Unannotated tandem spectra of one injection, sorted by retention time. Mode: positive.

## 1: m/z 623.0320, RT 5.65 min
mz: 269.937 289.945 290.927 329.958 331.955 351.960 393.971 413.978 415.972 455.988 457.984 475.994 477.989 540.006 541.010 558.017 623.032
RA: 4 5 4 4 12 6 17 11 13 16 5 19 30 85 8 32 100

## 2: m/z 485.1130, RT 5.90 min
mz: 485.114
RA: 100

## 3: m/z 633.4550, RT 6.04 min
mz: 107.966 495.422 633.455
RA: 1 2 100

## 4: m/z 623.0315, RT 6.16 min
mz: 269.939 289.945 329.956 331.955 351.961 393.971 413.975 415.974 455.988 457.982 475.993 477.990 540.006 541.009 558.016 559.019 623.032
RA: 4 6 4 7 7 15 9 11 16 6 16 32 84 10 29 3 100

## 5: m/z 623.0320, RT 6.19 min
mz: 287.951 289.942 331.955 333.951 351.959 353.954 393.970 413.977 415.972 455.987 457.978 475.994 477.989 478.986 540.006 541.008 558.016 623.032
RA: 4 5 7 4 6 4 16 9 11 16 5 15 34 3 75 11 26 100

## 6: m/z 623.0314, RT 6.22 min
mz: 287.947 289.945 329.959 331.954 351.961 373.964 393.972 413.977 415.971 455.988 457.981 475.994 477.990 478.990 540.005 541.006 558.016 623.032
RA: 5 6 3 8 7 4 16 8 11 14 5 15 29 4 78 8 25 100

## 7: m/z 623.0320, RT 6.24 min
mz: 125.992 289.944 290.928 331.954 351.960 393.972 395.968 413.977 415.971 455.987 457.982 475.993 477.990 478.995 540.006 541.010 558.016 559.018 623.031
RA: 4 6 4 9 6 14 5 13 11 14 5 18 30 5 81 10 23 4 100

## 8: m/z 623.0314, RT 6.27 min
mz: 289.944 291.938 331.953 351.962 373.965 393.971 413.976 415.974 455.989 457.981 475.995 477.988 478.989 540.006 541.006 558.017 559.016 623.032
RA: 4 4 7 6 3 14 11 11 17 4 15 30 4 76 9 26 4 100

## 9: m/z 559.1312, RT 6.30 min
mz: 223.063 224.066 225.058 227.045 285.007 287.011 299.061 301.058 355.064 356.073 357.068 358.073 374.104 559.132
RA: 9 5 8 5 4 4 3 10 4 5 5 6 3 100

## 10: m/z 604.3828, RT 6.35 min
mz: 465.393 466.398 548.321 549.321 602.366 604.381
RA: 15 5 11 3 10 100

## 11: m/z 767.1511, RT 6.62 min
mz: 115.077 117.090 164.010 166.129 175.133 184.074 603.538 625.521 723.494 767.153
RA: 3 5 5 5 5 6 9 4 3 100

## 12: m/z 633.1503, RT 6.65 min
mz: 91.062 167.054 207.031 223.063 224.068 225.039 225.062 226.044 268.998 283.055 285.010 286.002 287.008 299.060 300.060 301.058 305.021 355.068 356.075 357.070 358.063 359.063 361.026 374.091 431.092 538.497 633.151
RA: 2 3 2 11 3 5 6 2 2 2 5 2 3 8 4 4 2 9 7 14 2 2 4 2 3 2 100

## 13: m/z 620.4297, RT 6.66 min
mz: 248.983 269.936 287.949 289.942 290.927 291.937 299.259 329.958 331.955 333.950 351.961 353.953 373.964 391.975 393.972 395.968 413.978 415.973 455.987 457.983 475.993 477.989 478.986 479.408 540.006 541.009 558.016 602.023
RA: 3 3 3 6 4 4 4 3 10 5 4 4 3 3 17 3 13 12 18 6 20 32 6 7 100 9 34 3

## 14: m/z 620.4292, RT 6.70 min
mz: 125.991 248.980 269.935 287.947 289.943 290.928 291.940 329.958 331.955 333.952 351.960 353.956 373.965 391.973 393.970 395.966 411.982 413.975 415.974 455.987 457.982 475.993 477.989 478.982 540.006 541.009 558.016 559.018
RA: 4 3 3 4 4 3 4 3 13 3 8 3 4 3 21 5 3 12 13 25 5 25 36 4 100 14 34 4

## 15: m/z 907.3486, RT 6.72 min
mz: 119.090 164.009 735.479 907.350
RA: 1 2 1 100

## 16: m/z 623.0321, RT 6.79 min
mz: 289.943 329.957 331.954 351.960 352.945 373.962 393.971 395.966 413.977 415.973 455.988 457.983 475.994 477.990 540.006 541.009 558.017 623.032
RA: 6 5 9 7 4 4 17 4 10 12 14 5 17 30 82 10 27 100

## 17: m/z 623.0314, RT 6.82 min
mz: 331.955 351.963 353.956 393.971 413.975 415.972 455.987 475.992 477.989 540.006 541.007 558.016 559.019 623.032
RA: 7 4 3 12 8 10 13 14 28 69 7 23 3 100

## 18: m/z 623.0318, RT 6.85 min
mz: 289.943 331.953 351.958 393.971 413.978 415.973 455.987 457.983 475.995 477.989 478.984 540.005 541.006 558.016 559.019 623.031
RA: 6 8 4 15 10 10 15 4 17 27 4 81 8 26 4 100

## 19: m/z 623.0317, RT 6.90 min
mz: 289.943 331.953 351.961 353.954 393.972 395.968 413.976 415.973 455.987 457.982 475.992 477.989 478.985 540.005 541.009 558.016 623.032
RA: 4 9 5 4 18 4 11 10 17 4 16 28 4 76 10 25 100

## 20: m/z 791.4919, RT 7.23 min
mz: 115.078 117.090 118.095 137.106 157.123 166.131 175.132 177.115 186.123 233.174 351.224 371.242 438.285 481.306 549.493 663.440 722.505 735.432 788.515 789.799 791.491
RA: 4 11 4 3 7 3 5 3 3 3 3 4 3 3 3 3 3 4 4 4 100

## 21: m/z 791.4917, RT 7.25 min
mz: 87.044 108.081 117.093 137.108 157.105 166.127 175.135 215.145 234.178 409.262 447.292 496.330 549.483 554.867 598.907 699.485 721.503 734.479 735.422 736.431 791.493
RA: 4 2 8 4 3 4 7 2 2 4 2 3 6 2 3 2 3 3 5 4 100

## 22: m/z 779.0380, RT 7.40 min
mz: 108.087 117.091 175.132 223.064 233.177 285.010 297.083 299.062 300.063 355.070 356.072 357.067 358.069 359.030 360.028 361.030 371.101 372.102 373.097 380.243 429.088 430.086 431.085 445.119 446.126 447.122 503.105 779.038
RA: 8 16 13 28 8 16 15 48 21 100 39 27 13 38 20 9 48 32 23 9 25 17 12 18 9 8 9 28

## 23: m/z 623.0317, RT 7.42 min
mz: 289.943 290.926 331.955 351.960 393.971 413.976 415.975 455.989 457.983 475.995 477.989 540.006 541.010 558.017 623.033
RA: 5 4 8 7 15 10 10 15 6 18 31 83 9 26 100

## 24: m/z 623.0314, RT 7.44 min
mz: 289.941 331.953 335.221 351.959 385.201 393.970 413.978 415.972 455.985 457.984 475.994 477.990 478.989 540.005 541.008 558.017 623.032
RA: 4 8 13 7 4 14 9 10 14 4 13 26 4 77 10 24 100

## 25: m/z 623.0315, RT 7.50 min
mz: 289.944 331.955 351.959 353.956 373.965 393.970 395.968 413.975 415.972 455.987 457.981 475.991 477.988 540.006 541.009 558.016 559.020 623.031
RA: 3 8 5 4 4 19 3 9 11 16 4 17 29 79 11 25 3 100

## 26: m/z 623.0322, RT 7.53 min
mz: 289.945 290.929 331.954 333.947 351.960 393.971 413.975 415.971 455.987 457.980 475.995 477.989 540.006 541.010 558.014 623.032
RA: 4 3 8 3 5 16 11 9 14 4 14 27 71 8 25 100

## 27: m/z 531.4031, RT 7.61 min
mz: 105.002 345.218 529.370 529.458
RA: 100 12 11 12

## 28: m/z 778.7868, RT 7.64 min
mz: 99.081 108.087 115.076 117.091 137.108 157.105 157.125 166.128 175.132 186.126 195.151 233.175 247.835 409.267 409.771 431.281 488.318 489.322 496.332 525.349 554.877 576.896 583.390 641.436 670.451 699.477 737.497 778.789
RA: 10 12 10 24 12 12 12 14 16 14 10 18 9 11 13 10 9 9 9 10 9 8 11 14 8 11 9 100

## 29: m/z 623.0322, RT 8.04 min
mz: 125.991 269.932 289.943 290.932 291.940 331.955 351.966 353.956 391.972 393.971 395.967 413.976 415.972 455.987 457.979 475.994 477.990 478.990 540.005 541.006 558.016 620.456 623.032
RA: 4 4 4 5 7 7 7 5 5 17 5 9 8 17 4 16 32 5 88 8 27 7 100

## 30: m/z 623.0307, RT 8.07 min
mz: 204.977 248.920 289.944 331.954 351.959 353.958 373.961 393.971 413.974 415.971 455.989 457.989 475.994 477.988 478.990 540.007 541.009 558.015 621.424 623.032
RA: 4 4 7 12 5 4 4 14 11 9 18 5 26 28 7 79 11 33 4 100

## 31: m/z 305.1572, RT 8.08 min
mz: 303.141 305.158
RA: 11 100

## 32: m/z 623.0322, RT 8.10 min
mz: 289.945 331.953 333.944 352.946 353.961 393.973 395.971 413.972 415.972 455.987 457.980 475.988 477.989 540.006 541.010 558.015 559.017 621.435 623.033
RA: 6 8 6 4 4 10 4 10 9 16 4 10 31 79 9 25 4 4 100

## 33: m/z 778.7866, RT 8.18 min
mz: 117.091 157.122 175.131 176.136 215.149 233.175 402.260 409.266 415.941 438.291 454.969 474.315 489.316 493.327 518.346 545.370 547.363 554.362 583.894 612.415 641.432 641.937 670.451 670.959 692.971 721.246 728.494 778.787
RA: 10 6 5 4 4 6 3 7 3 4 3 3 3 3 3 3 3 3 4 4 5 3 4 4 4 3 3 100

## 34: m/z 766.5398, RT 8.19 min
mz: 175.133 186.126 233.175 435.286 438.287 438.787 467.311 474.320 474.651 487.328 496.327 496.831 525.352 551.369 554.372 583.394 612.413 641.435 670.452 699.475 699.980 706.441 707.439 764.027 764.271 764.525 764.779 765.026
RA: 31 24 37 30 35 32 26 28 24 25 31 33 25 27 41 34 25 33 29 43 27 100 43 39 75 86 31 48

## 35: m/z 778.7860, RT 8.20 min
mz: 87.046 117.090 175.134 186.126 215.144 351.227 402.256 409.266 415.939 431.280 435.285 455.305 467.315 488.659 496.829 518.351 525.350 525.849 547.365 554.369 554.876 612.914 641.440 692.966 699.980 775.526 775.788 778.784
RA: 4 6 4 5 3 4 4 6 3 4 8 3 5 6 3 4 4 3 3 4 4 4 4 3 4 3 6 100

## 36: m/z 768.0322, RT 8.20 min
mz: 137.105 175.134 186.124 195.802 273.184 371.242 409.264 415.941 429.283 438.287 447.293 467.313 474.324 525.349 554.873 583.398 583.891 612.917 641.433 699.476 699.974 706.441 707.450 728.993 753.272 764.527 764.773 768.029
RA: 6 4 4 5 4 4 4 5 5 6 4 5 6 5 4 4 5 6 7 5 6 8 7 4 4 7 5 100

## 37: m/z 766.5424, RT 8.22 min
mz: 81.032 117.092 175.133 215.148 233.176 357.897 409.263 416.274 438.290 447.290 454.970 467.309 474.320 496.329 525.352 554.368 563.372 583.389 612.414 641.428 670.454 670.956 706.437 764.017 764.276 764.516 764.773 765.031
RA: 34 53 83 63 33 32 65 37 51 38 46 71 41 63 35 32 30 49 34 45 32 45 100 58 80 46 38 42

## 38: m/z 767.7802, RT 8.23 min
mz: 117.092 166.130 175.133 186.126 233.173 409.269 435.291 438.290 474.312 493.330 496.330 512.680 525.344 554.376 583.391 612.411 612.919 641.936 670.454 670.957 699.473 706.443 707.441 728.496 764.523 764.778 765.513 767.779
RA: 7 4 4 5 4 8 4 7 4 4 7 4 5 7 9 7 5 4 5 4 4 11 5 4 9 5 4 100

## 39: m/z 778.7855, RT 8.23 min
mz: 81.032 117.090 157.125 175.133 215.148 244.169 373.240 380.241 408.260 409.266 431.278 435.288 438.286 467.312 473.988 489.321 496.331 554.372 583.892 605.404 612.411 641.441 699.479 723.489 737.498 775.277 775.524 778.785
RA: 3 6 3 5 3 3 4 3 3 4 3 3 4 3 5 3 4 4 3 4 4 3 3 3 3 4 5 100

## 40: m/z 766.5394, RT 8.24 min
mz: 117.091 137.109 175.132 215.145 233.175 342.220 380.245 389.254 409.269 415.939 438.288 467.304 474.318 496.831 525.353 525.845 554.369 612.416 612.915 641.439 641.935 670.954 706.438 764.027 764.281 764.528 764.772 765.035
RA: 29 32 33 33 43 34 34 29 31 43 66 48 41 36 31 30 47 55 50 38 28 34 100 33 38 98 55 54

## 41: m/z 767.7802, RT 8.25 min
mz: 99.080 117.090 157.122 233.172 409.267 409.771 415.941 438.287 467.311 467.808 473.987 493.331 496.326 512.668 525.352 554.370 583.398 583.901 612.414 612.913 641.931 706.443 707.435 728.492 764.275 764.529 764.772 767.778
RA: 3 4 4 3 5 3 3 7 7 7 4 4 6 5 4 5 4 3 6 3 3 7 5 3 6 7 4 100

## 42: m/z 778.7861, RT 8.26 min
mz: 99.082 115.077 117.093 175.134 380.251 389.252 409.769 438.293 447.296 467.312 467.812 473.975 505.331 518.341 525.354 554.362 583.892 612.405 634.422 641.440 670.461 670.947 737.507 757.531 775.531 775.777 776.544 778.786
RA: 4 3 8 4 3 3 3 3 4 3 3 3 4 3 4 3 3 3 3 4 4 3 4 3 3 3 3 100

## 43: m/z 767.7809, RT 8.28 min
mz: 117.090 175.130 244.166 409.268 415.941 438.286 438.790 467.310 473.982 474.315 496.328 513.010 525.353 554.372 583.388 612.417 641.435 641.929 642.442 670.451 670.959 699.475 706.442 707.438 764.271 764.525 764.777 767.777
RA: 4 6 4 8 4 6 4 5 4 4 4 4 4 4 4 5 10 4 3 4 4 5 12 4 5 7 6 100

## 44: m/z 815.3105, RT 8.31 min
mz: 99.080 117.091 175.136 186.123 233.177 244.164 313.202 388.246 415.940 429.280 460.296 467.301 493.659 498.662 498.994 503.676 518.332 525.350 554.865 555.375 583.398 612.909 728.503 729.014 732.461 767.770 811.812 815.309
RA: 5 11 9 6 5 5 4 4 5 4 4 4 4 5 4 3 5 6 4 5 5 4 5 4 8 7 4 100

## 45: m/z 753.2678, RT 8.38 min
mz: 117.092 157.121 175.134 176.799 186.127 215.146 233.176 291.223 409.267 437.195 438.287 447.296 467.313 467.809 473.981 505.336 525.359 554.870 583.394 583.886 612.412 612.910 641.441 670.452 700.487 728.501 729.509 753.269
RA: 12 10 12 8 8 9 12 6 12 8 15 8 12 7 6 6 8 10 14 6 7 6 7 7 6 6 6 100

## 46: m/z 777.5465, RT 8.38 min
mz: 81.031 117.092 273.186 371.238 389.254 409.271 416.280 435.286 438.793 449.957 467.313 496.329 496.826 508.339 525.347 547.368 554.364 576.885 583.392 612.415 612.923 634.435 641.434 670.963 737.506 775.280 775.533 775.785
RA: 38 48 42 35 41 46 42 52 41 40 59 49 43 56 37 39 45 38 36 44 45 52 36 46 40 100 60 87

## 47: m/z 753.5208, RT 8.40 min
mz: 108.087 115.075 117.093 175.131 186.126 233.174 389.256 396.929 409.276 438.286 438.791 467.309 493.662 496.325 525.339 525.851 554.372 554.867 583.393 612.407 641.425 670.997 679.460 699.478 728.500 750.302 750.904 753.520
RA: 7 8 9 10 11 10 11 8 7 8 11 10 9 10 8 8 8 7 7 7 9 7 7 10 9 7 10 100

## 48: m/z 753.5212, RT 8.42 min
mz: 117.090 137.108 166.129 175.134 195.147 215.146 233.173 244.165 273.185 319.219 409.272 415.944 416.281 438.288 438.791 447.294 496.325 525.337 525.851 583.382 612.413 612.926 641.440 670.461 670.953 728.497 751.511 753.517
RA: 11 10 13 11 12 8 15 11 8 8 12 9 10 10 9 11 16 8 8 8 18 8 11 9 8 8 9 100

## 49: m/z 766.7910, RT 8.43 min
mz: 99.082 117.092 233.175 380.249 409.260 409.769 415.939 435.286 438.287 467.312 467.814 473.981 493.322 496.329 525.354 532.023 554.363 583.388 612.410 670.961 706.434 729.009 753.267 764.029 764.276 764.526 764.779 765.035
RA: 38 39 54 29 39 42 34 37 75 30 43 35 37 51 58 37 36 37 38 41 51 37 30 33 100 79 59 40

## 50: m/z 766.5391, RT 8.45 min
mz: 117.091 175.132 273.182 380.251 409.266 409.768 438.286 447.298 467.314 473.984 474.315 493.661 496.331 525.354 525.856 554.365 554.867 583.395 612.418 612.910 641.431 670.458 670.954 699.480 706.441 764.277 764.526 764.773
RA: 54 42 33 38 63 35 47 38 39 51 38 39 47 49 36 45 32 53 35 37 38 34 35 36 64 82 100 77

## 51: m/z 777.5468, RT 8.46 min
mz: 117.091 175.132 380.254 409.263 433.290 438.286 454.969 489.320 493.328 493.664 525.354 547.361 576.385 583.393 590.062 605.404 612.415 641.432 663.455 671.471 692.979 737.501 775.033 775.282 775.521 775.575 775.779 777.536
RA: 51 42 47 49 37 39 45 38 42 38 61 39 39 42 35 44 51 58 42 34 36 36 45 100 62 45 49 34

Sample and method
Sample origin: Akkermansia muciniphila
MS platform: impact HD
Preparation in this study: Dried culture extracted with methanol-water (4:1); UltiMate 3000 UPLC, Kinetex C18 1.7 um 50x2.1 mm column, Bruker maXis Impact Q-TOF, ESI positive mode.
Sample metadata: extract: methanol-water (4:1)
Title: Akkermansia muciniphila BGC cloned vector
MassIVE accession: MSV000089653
